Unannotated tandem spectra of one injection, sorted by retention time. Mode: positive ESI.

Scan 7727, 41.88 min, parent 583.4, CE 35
strong (>30%): 491.3
medium (5-30%): 221.2 399.3 425.3 477.3 565.4
weak (<5%): 165.2 175.3 183.2 195.2 207.3 209.2 235.2 247.3 249.3 261.2 283.3 287.3 331.0 364.1 375.2 377.4 385.3 430.3 547.4

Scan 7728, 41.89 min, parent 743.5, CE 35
strong (>30%): 571.4 607.4
medium (5-30%): 311.2 569.4 602.9 606.8 646.2 656.0 679.7 693.5 694.1 725.4
weak (<5%): 317.4 394.8 439.0 456.0 511.6 524.2 589.3 602.2 608.4 609.3 610.7 645.1 647.1 647.8 657.5 664.8 668.8 728.3 730.5

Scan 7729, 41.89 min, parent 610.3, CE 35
strong (>30%): 397.2 448.2
medium (5-30%): 195.2 236.2 365.2 366.3 368.2 398.3 436.1 449.2 577.2 578.2
weak (<5%): 174.1 192.1 224.1 336.1 348.3 369.2 413.3 434.2 437.2 592.2

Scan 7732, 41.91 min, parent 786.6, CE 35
strong (>30%): 502.2 506.3 524.2 645.4 754.4
medium (5-30%): 520.7 601.7 613.3 613.9 624.3 727.7 736.6
weak (<5%): 283.6

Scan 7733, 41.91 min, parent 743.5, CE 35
strong (>30%): 571.4 655.9 693.3
medium (5-30%): 606.8 607.4 608.3 641.6 646.6 656.9 665.8 679.7 681.1 684.5 694.3 707.0
weak (<5%): 237.4 276.7 311.2 315.4 317.3 335.4 368.3 448.3 509.3 579.4 602.4 613.2 645.6 667.2 682.4 715.5 719.4 724.5 725.5

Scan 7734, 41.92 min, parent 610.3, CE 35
strong (>30%): 397.2 448.2
medium (5-30%): 195.1 236.2 365.3 366.2 368.2 398.2 436.2 449.3 577.2 578.3
weak (<5%): 174.2 192.1 224.2 336.2 348.2 369.2 434.3 437.3 591.3 592.2

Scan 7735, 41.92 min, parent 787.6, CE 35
strong (>30%): 502.3 503.3 506.5 507.5 524.5 604.5 646.2 755.2
medium (5-30%): 277.4 321.5 423.8 444.3 475.5 496.5 521.7 522.5 525.4 552.7 645.6 707.0 743.4
weak (<5%): 614.6

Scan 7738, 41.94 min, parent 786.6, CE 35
strong (>30%): 443.4 502.4 506.4 524.3 645.2
medium (5-30%): 447.6 491.2 520.4 603.5 608.1 613.5 659.3 742.1 743.6 754.6 768.5
weak (<5%): 337.0 348.3 601.7 624.1

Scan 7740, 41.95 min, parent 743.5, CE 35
strong (>30%): 571.4 607.3
medium (5-30%): 315.4 335.4 606.1 608.2 655.7 657.8 684.1 693.5 694.2 723.0 724.7 730.9
weak (<5%): 237.1 252.4 259.0 311.1 382.8 488.7 511.4 572.0 587.3 602.4 609.4 627.6 645.4 646.2 649.3 661.3 679.6 725.7 728.2

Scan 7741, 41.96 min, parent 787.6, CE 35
strong (>30%): 502.6 503.5 506.6 524.5 525.4 614.6 646.3 755.3
medium (5-30%): 277.0 345.6 353.1 365.0 507.3 520.4 571.3 605.1 689.1 713.4

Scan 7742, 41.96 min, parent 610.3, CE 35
strong (>30%): 397.2 448.1
medium (5-30%): 195.1 236.2 365.2 366.2 368.2 398.3 436.1 449.2 577.2 578.2
weak (<5%): 174.2 192.2 224.2 336.3 369.3 404.1 413.3 434.1 437.2 591.3 592.2

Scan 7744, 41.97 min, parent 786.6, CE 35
strong (>30%): 502.2 506.4 524.6 624.3 645.4
medium (5-30%): 335.3 449.9 478.2 496.1 523.9 526.5 613.2 729.3 754.2
weak (<5%): 309.1

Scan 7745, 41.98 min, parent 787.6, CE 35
strong (>30%): 502.4 503.3 506.4 524.2 525.4 646.2
medium (5-30%): 340.3 365.4 443.3 444.3 497.5 504.1 507.4 509.1 521.8 599.7 604.7 606.4 613.4 645.3 703.4 729.5 755.2

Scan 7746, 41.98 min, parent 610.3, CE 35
strong (>30%): 397.2 448.2
medium (5-30%): 195.2 236.2 365.2 366.2 368.2 398.3 436.0 449.1 577.2 578.3
weak (<5%): 174.2 192.1 224.2 336.2 348.2 369.2 434.2 591.2 592.2

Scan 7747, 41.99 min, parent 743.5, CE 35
strong (>30%): 571.5 655.8 693.3 694.0
medium (5-30%): 317.3 335.5 497.8 570.8 602.5 607.3 608.2 646.3 680.0 684.4 687.9 725.1
weak (<5%): 311.5 315.2 350.0 367.4 395.4 412.0 506.5 515.7 565.2 601.4 609.3 647.3 681.2 714.2 725.9 735.2

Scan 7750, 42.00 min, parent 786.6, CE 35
strong (>30%): 502.3 524.4 613.4 643.6 645.6
medium (5-30%): 277.4 505.9 506.6 519.9 525.5 583.9 585.5 601.1 603.6 704.1 754.5
weak (<5%): 624.5 767.8

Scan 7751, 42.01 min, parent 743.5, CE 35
strong (>30%): 571.4
medium (5-30%): 607.3 608.2 655.5 656.1 656.8 680.3 693.3 694.1 694.7 725.0
weak (<5%): 311.3 315.0 317.2 335.6 448.4 497.6 589.0 602.5 609.7 646.4 664.3 665.7 684.2 685.5 712.4 728.3

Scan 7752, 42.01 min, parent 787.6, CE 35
strong (>30%): 503.4 506.5 507.6 524.4 525.5
medium (5-30%): 357.3 429.1 443.4 501.9 502.5 505.5 520.2 529.8 572.9 597.0 603.9 607.4 614.0 625.7 626.7 646.8 675.4 751.4 770.6
weak (<5%): 479.4 531.4

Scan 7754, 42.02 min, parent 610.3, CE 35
strong (>30%): 397.2 448.2
medium (5-30%): 195.2 236.2 365.2 366.2 368.1 398.2 436.1 449.2 577.2 578.3
weak (<5%): 174.1 192.1 224.3 336.1 348.1 369.2 380.3 434.2 437.1 591.1 592.3

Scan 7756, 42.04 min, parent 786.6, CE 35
strong (>30%): 502.5 506.5 645.0 754.1
medium (5-30%): 277.0 319.0 325.2 408.4 520.5 524.3 630.2 663.6 741.6
weak (<5%): 447.5

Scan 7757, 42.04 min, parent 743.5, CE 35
strong (>30%): 571.3 656.0 693.5
medium (5-30%): 335.3 607.3 608.3 646.6 658.3 679.6 684.1 725.2
weak (<5%): 233.2 261.3 276.3 311.6 317.2 395.0 497.7 501.4 602.1 606.2 656.7 662.1 664.6 670.2 694.6 722.4

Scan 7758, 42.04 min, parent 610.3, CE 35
strong (>30%): 397.2 448.2
medium (5-30%): 195.1 236.2 365.2 368.1 398.3 436.2 449.2 577.2 578.2
weak (<5%): 174.2 224.2 348.3 366.2 369.2 380.1 413.3 434.2 437.2 591.3 592.3

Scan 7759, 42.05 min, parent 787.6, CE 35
strong (>30%): 502.3 503.4 507.3 524.4 525.3 614.4
medium (5-30%): 277.3 309.1 410.2 413.6 447.1 448.2 496.6 509.1 601.7 603.4 613.2 617.4 646.1 667.1 675.4 684.2 689.5

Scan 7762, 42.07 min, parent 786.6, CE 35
strong (>30%): 502.4 506.1 524.4 645.4 754.0
medium (5-30%): 277.4 350.3 496.6 506.8 522.4 613.5 713.9 767.1
weak (<5%): 447.2 603.4 739.1

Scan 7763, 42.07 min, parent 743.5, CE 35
strong (>30%): 571.3 694.2
medium (5-30%): 607.1 608.2 609.1 646.9 656.1 656.7 680.4 684.7 688.4 693.3
weak (<5%): 275.1 309.2 311.1 327.3 407.1 497.4 515.0 517.2 589.5 600.1 601.7 645.5 665.9 672.3 725.0 727.2 728.0

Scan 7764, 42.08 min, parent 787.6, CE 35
strong (>30%): 502.3 503.4 506.4 507.3 524.5
medium (5-30%): 263.9 443.9 509.1 525.4 603.4 604.4 605.0 614.4 646.3 654.5 708.0 740.2 770.6
weak (<5%): 277.4 769.3

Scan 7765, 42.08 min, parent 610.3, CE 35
strong (>30%): 397.2 448.1
medium (5-30%): 195.1 236.2 365.2 366.2 368.2 398.3 436.1 449.2 577.2 578.3
weak (<5%): 174.1 224.2 336.3 348.1 369.2 380.2 434.2 437.2 591.1 592.2

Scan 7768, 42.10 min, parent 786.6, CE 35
strong (>30%): 502.3 506.3 524.4 645.7
medium (5-30%): 364.2 443.2 501.7 519.9 613.3 624.6 754.2
weak (<5%): 603.3

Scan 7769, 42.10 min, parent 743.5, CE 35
strong (>30%): 571.4 655.8
medium (5-30%): 311.5 317.2 341.0 489.5 607.3 646.4 679.9 684.4 693.4 694.4 725.0 728.9
weak (<5%): 294.1 335.4 379.3 463.3 479.9 511.5 552.6 589.5 606.4 608.2 609.3 645.0 656.6 665.8 682.4 716.6 717.8 722.4 723.7

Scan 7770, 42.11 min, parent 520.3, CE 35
strong (>30%): 184.2 502.4

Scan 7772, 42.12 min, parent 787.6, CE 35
strong (>30%): 502.4 503.4 506.7 519.4 524.5 604.5 614.3 646.0
medium (5-30%): 331.0 369.5 447.3 448.1 507.6 520.6 525.5 530.3 548.1 663.7 688.4 715.5 725.0 764.7

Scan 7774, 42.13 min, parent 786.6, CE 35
strong (>30%): 502.3 506.5 524.4 613.1 645.4
medium (5-30%): 323.4 387.6 520.3 567.3 603.3 611.4 724.9 754.1 760.8 768.5

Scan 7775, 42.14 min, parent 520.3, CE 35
strong (>30%): 184.1 502.2

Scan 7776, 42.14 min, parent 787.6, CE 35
strong (>30%): 502.4 503.5 506.3 524.2
medium (5-30%): 450.4 507.7 521.2 525.4 530.2 531.1 560.1 603.4 604.6 607.3 646.3 747.0
weak (<5%): 457.3 645.5 751.7 755.4

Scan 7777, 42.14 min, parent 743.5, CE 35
strong (>30%): 571.3 655.8
medium (5-30%): 497.5 606.8 607.4 608.4 646.6 647.3 672.6 683.9 693.5 694.3 722.9 724.8
weak (<5%): 229.2 308.3 311.4 315.2 335.5 385.5 403.4 447.3 517.2 542.7 589.3 602.3 609.3 666.5 689.3 717.0 725.5

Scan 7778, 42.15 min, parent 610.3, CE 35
strong (>30%): 397.2 448.1
medium (5-30%): 195.1 236.2 365.2 368.2 398.2 436.1 449.2 577.3 578.3
weak (<5%): 174.3 192.2 224.2 336.2 348.1 366.2 369.2 404.2 434.2 591.2 592.3

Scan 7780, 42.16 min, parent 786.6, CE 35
strong (>30%): 502.4 506.4 524.3 754.3
medium (5-30%): 277.4 350.4 447.5 511.6 603.6 613.4 645.1 742.4 768.5
weak (<5%): 478.5 601.6

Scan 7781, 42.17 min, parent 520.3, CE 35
strong (>30%): 184.1 502.3

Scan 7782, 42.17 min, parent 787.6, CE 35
strong (>30%): 502.2 503.2 506.4 524.4 604.6
medium (5-30%): 316.3 507.3 520.8 521.5 525.4 603.4 646.5 687.8 707.1 722.2
weak (<5%): 379.3 447.5 614.7 724.7 769.4

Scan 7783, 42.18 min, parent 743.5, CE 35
strong (>30%): 571.4 607.4 693.6
medium (5-30%): 311.1 317.4 335.4 391.1 602.5 606.5 641.1 646.6 647.5 656.0 680.0 684.3 687.9 725.0 725.6 728.4
weak (<5%): 224.3 313.3 315.3 465.2 555.4 609.5 618.3 627.4 656.8 657.6 669.1 694.5

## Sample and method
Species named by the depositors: Spinacia oleracea
MS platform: LTQ-FT (Thermo Fisher Scientific)
Sample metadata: cultivar: Nihon; treatment: no film; organism: Spinacia oleracea; tissue: leaf
Accession: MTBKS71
